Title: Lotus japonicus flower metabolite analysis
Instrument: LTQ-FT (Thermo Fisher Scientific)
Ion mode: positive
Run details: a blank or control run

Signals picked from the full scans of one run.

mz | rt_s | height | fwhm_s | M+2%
249.206 | 1833 | 4.4e4 | 5 | -
252.217 | 1833 | 3.1e4 | 8 | -
267.236 | 1835 | 1.3e4 | 5 | -
373.262 | 1836 | 9.8e3 | 7 | -
271.188 | 1836 | 3.4e4 | 11 | -
345.232 | 1837 | 1.6e4 | 3 | -
300.202 | 1837 | 3.9e4 | 8 | -
252.217 | 1837 | 3.0e4 | 3 | -
207.159 | 1837 | 7.6e3 | 5 | -
239.147 | 1839 | 5.6e4 | 3 | -
267.236 | 1840 | 9.4e3 | 10 | -
271.188 | 1841 | 3.0e4 | 3 | -
261.131 | 1841 | 1.4e4 | 34 | -
224.186 | 1842 | 1.3e4 | 10 | -
249.206 | 1843 | 4.7e4 | 4 | -
240.181 | 1843 | 2.3e4 | 13 | -
432.281 | 1843 | 1.5e4 | 6 | -
252.217 | 1843 | 3.2e4 | 6 | -
207.159 | 1845 | 1.2e4 | 7 | -
250.208 | 1847 | 4.5e4 | 3 | -
271.188 | 1847 | 3.5e4 | 8 | -
388.251 | 1848 | 6.0e4 | 3 | -
305.157 | 1848 | 5.4e4 | 3 | -
239.149 | 1848 | 9.6e3 | 10 | -
217.105 | 1849 | 7.4e3 | 19 | -
229.141 | 1849 | 5.6e3 | 5 | -
300.202 | 1850 | 3.8e4 | 9 | -
267.236 | 1851 | 1.1e4 | 16 | -
239.148 | 1852 | 6.9e4 | 4 | -
224.186 | 1852 | 1.1e4 | 5 | -
207.159 | 1852 | 1.0e4 | 8 | -
329.235 | 1853 | 3.1e4 | 3 | -
249.206 | 1853 | 5.7e4 | 4 | -
256.175 | 1853 | 1.7e4 | 25 | -
327.201 | 1855 | 5.9e3 | 10 | -
392.288 | 1855 | 4.5e3 | 7 | -
285.210 | 1855 | 3.3e4 | 3 | -
388.254 | 1856 | 4.6e4 | 4 | -
240.181 | 1857 | 2.0e4 | 5 | -
294.260 | 1858 | 1.1e4 | 19 | -
432.280 | 1858 | 9.1e3 | 20 | -
217.105 | 1858 | 5.6e3 | 6 | -
229.141 | 1858 | 4.3e3 | 6 | -
207.159 | 1859 | 9.1e3 | 4 | -
329.234 | 1860 | 2.9e4 | 5 | -
301.203 | 1861 | 2.1e4 | 3 | -
252.217 | 1861 | 3.1e4 | 10 | -
272.191 | 1861 | 4.7e3 | 4 | -
240.181 | 1862 | 2.1e4 | 8 | -
217.105 | 1864 | 8.9e3 | 11 | -
207.159 | 1865 | 1.0e4 | 8 | -
224.186 | 1866 | 1.5e4 | 6 | -
272.191 | 1866 | 5.6e3 | 6 | -
345.230 | 1867 | 2.4e4 | 5 | -
345.233 | 1870 | 2.6e4 | 3 | -
261.131 | 1870 | 1.5e4 | 5 | -
253.220 | 1871 | 1.7e4 | 3 | -
271.188 | 1871 | 3.7e4 | 14 | -
252.217 | 1874 | 3.4e4 | 8 | -
267.236 | 1874 | 1.4e4 | 10 | -
249.206 | 1874 | 5.8e4 | 8 | -
300.202 | 1874 | 3.8e4 | 26 | -
294.260 | 1874 | 1.1e4 | 5 | -
373.263 | 1874 | 3.2e3 | 6 | -
240.181 | 1875 | 2.2e4 | 9 | -
256.175 | 1875 | 1.6e4 | 18 | -
224.186 | 1875 | 1.5e4 | 13 | -
207.159 | 1875 | 7.8e3 | 4 | -
207.159 | 1878 | 6.5e3 | 4 | -
272.191 | 1879 | 7.8e3 | 23 | -
249.206 | 1880 | 5.0e4 | 4 | -
285.211 | 1881 | 3.8e4 | 3 | -
256.175 | 1881 | 1.6e4 | 4 | -
207.159 | 1881 | 9.4e3 | 7 | -
349.183 | 1881 | 8.6e3 | 8 | -
284.207 | 1883 | 7.1e4 | 8 | -
249.206 | 1883 | 5.8e4 | 13 | -
271.188 | 1883 | 3.7e4 | 8 | -
224.186 | 1883 | 1.6e4 | 5 | -
229.141 | 1884 | 5.4e3 | 11 | -
295.267 | 1885 | 6.2e4 | 3 | -
301.205 | 1885 | 7.5e3 | 5 | -
224.186 | 1887 | 1.3e4 | 8 | -
266.229 | 1887 | 7.6e3 | 9 | -
300.202 | 1888 | 3.6e4 | 6 | -
283.175 | 1888 | 9.4e3 | 43 | -
249.203 | 1888 | 4.7e3 | 8 | -
271.188 | 1889 | 3.7e4 | 7 | -
256.175 | 1890 | 1.9e4 | 8 | -
432.280 | 1891 | 1.7e4 | 7 | -
250.209 | 1892 | 7.1e3 | 5 | -
301.206 | 1893 | 1.8e4 | 3 | -
217.105 | 1894 | 5.9e3 | 5 | -
266.232 | 1895 | 7.3e4 | 3 | -
253.220 | 1895 | 5.1e3 | 7 | -
207.159 | 1896 | 9.9e3 | 6 | -
250.209 | 1896 | 6.0e3 | 5 | -
301.205 | 1899 | 2.7e4 | 4 | -
217.104 | 1899 | 4.1e3 | 4 | -
327.201 | 1900 | 5.8e3 | 11 | -
207.159 | 1901 | 8.6e3 | 7 | -
389.257 | 1902 | 6.7e3 | 4 | -
239.149 | 1902 | 8.6e3 | 26 | -
329.237 | 1903 | 4.3e4 | 4 | -
253.219 | 1903 | 2.0e4 | 3 | -
285.210 | 1903 | 1.2e4 | 17 | -
345.231 | 1904 | 2.4e4 | 5 | -
300.202 | 1904 | 3.7e4 | 31 | -
392.288 | 1904 | 4.4e3 | 6 | -
229.141 | 1904 | 3.7e3 | 8 | -
249.206 | 1905 | 5.4e4 | 6 | -
261.131 | 1905 | 1.3e4 | 11 | -
217.105 | 1905 | 6.6e3 | 5 | -
224.185 | 1906 | 1.1e4 | 5 | -
207.159 | 1906 | 8.8e3 | 7 | -
272.191 | 1906 | 5.3e3 | 8 | -
252.217 | 1909 | 3.1e4 | 9 | -
373.262 | 1909 | 4.1e3 | 5 | -
249.203 | 1909 | 4.0e3 | 4 | -
345.231 | 1910 | 1.9e4 | 4 | -
217.105 | 1910 | 6.1e3 | 7 | -
285.212 | 1911 | 6.2e4 | 3 | -
253.220 | 1911 | 1.8e4 | 3 | -
271.188 | 1911 | 3.3e4 | 6 | -
329.236 | 1912 | 3.3e4 | 3 | -
224.186 | 1912 | 1.2e4 | 8 | -
349.183 | 1913 | 7.0e3 | 23 | -
373.262 | 1915 | 4.9e3 | 4 | -
252.217 | 1916 | 4.1e4 | 4 | -
271.188 | 1916 | 1.5e4 | 21 | -
250.209 | 1916 | 7.5e3 | 5 | -
240.180 | 1917 | 3.3e4 | 4 | -
285.210 | 1918 | 5.2e4 | 3 | -
327.202 | 1918 | 3.2e3 | 4 | -
372.259 | 1920 | 4.1e4 | 30 | -
345.231 | 1922 | 3.9e3 | 4 | -
224.186 | 1923 | 8.3e3 | 7 | -
373.263 | 1923 | 1.3e4 | 7 | -
252.217 | 1926 | 4.8e4 | 10 | -
240.181 | 1926 | 3.8e4 | 11 | -
294.260 | 1926 | 2.2e4 | 24 | -
400.218 | 1926 | 9.2e3 | 10 | -
322.295 | 1927 | 6.0e3 | 5 | -
207.159 | 1929 | 7.2e3 | 6 | -
239.149 | 1932 | 5.3e3 | 5 | -
266.233 | 1933 | 4.1e4 | 5 | -
328.228 | 1933 | 7.4e3 | 7 | -
416.285 | 1935 | 2.5e4 | 44 | -
312.165 | 1935 | 7.0e3 | 9 | -
249.206 | 1936 | 3.6e4 | 4 | -
460.312 | 1936 | 9.0e3 | 22 | -
372.259 | 1937 | 5.1e4 | 46 | -
329.236 | 1937 | 1.8e4 | 32 | -
444.244 | 1937 | 6.0e3 | 19 | -
253.221 | 1938 | 3.1e4 | 3 | -
252.217 | 1939 | 5.2e4 | 8 | -
239.149 | 1940 | 6.1e4 | 3 | -
283.173 | 1940 | 2.7e4 | 3 | -
266.233 | 1941 | 4.0e4 | 17 | -
373.262 | 1942 | 1.0e4 | 31 | -
253.221 | 1942 | 2.5e4 | 3 | -
312.165 | 1943 | 1.3e4 | 3 | -
252.217 | 1943 | 4.6e4 | 5 | -
271.188 | 1943 | 8.7e3 | 5 | -
417.288 | 1944 | 5.1e3 | 4 | -
388.253 | 1945 | 3.4e4 | 3 | -
224.186 | 1945 | 6.4e3 | 8 | -
240.181 | 1946 | 3.2e4 | 4 | -
250.209 | 1946 | 6.2e3 | 10 | -
295.267 | 1947 | 4.0e4 | 58 | -
322.295 | 1947 | 7.3e3 | 13 | -
267.236 | 1948 | 7.4e3 | 18 | -
285.210 | 1951 | 5.8e4 | 3 | -
328.229 | 1953 | 5.8e3 | 5 | -
329.236 | 1954 | 6.3e4 | 2 | -
249.206 | 1954 | 3.7e4 | 7 | -
256.176 | 1954 | 9.8e3 | 18 | -
267.236 | 1954 | 5.1e3 | 8 | -
295.263 | 1954 | 3.4e3 | 5 | -
327.201 | 1954 | 2.9e3 | 4 | -
239.150 | 1956 | 6.0e4 | 3 | -
253.222 | 1956 | 2.1e4 | 3 | -
207.159 | 1956 | 5.5e3 | 11 | -
372.254 | 1956 | 4.0e3 | 12 | -
356.192 | 1957 | 2.9e4 | 3 | -
460.311 | 1957 | 1.1e4 | 19 | -
271.188 | 1957 | 9.9e3 | 15 | -
444.244 | 1957 | 5.1e3 | 9 | -
305.157 | 1957 | 4.6e3 | 6 | -
256.175 | 1958 | 6.6e3 | 10 | -
373.263 | 1958 | 2.3e4 | 5 | -
252.217 | 1959 | 4.3e4 | 5 | -
417.289 | 1959 | 6.2e3 | 15 | -
250.211 | 1961 | 3.6e4 | 3 | -
241.183 | 1962 | 4.1e4 | 3 | -
240.181 | 1962 | 3.8e4 | 6 | -
266.233 | 1962 | 3.3e4 | 8 | -
207.159 | 1962 | 5.9e3 | 4 | -
252.217 | 1963 | 4.4e4 | 4 | -
328.229 | 1963 | 6.4e3 | 5 | -
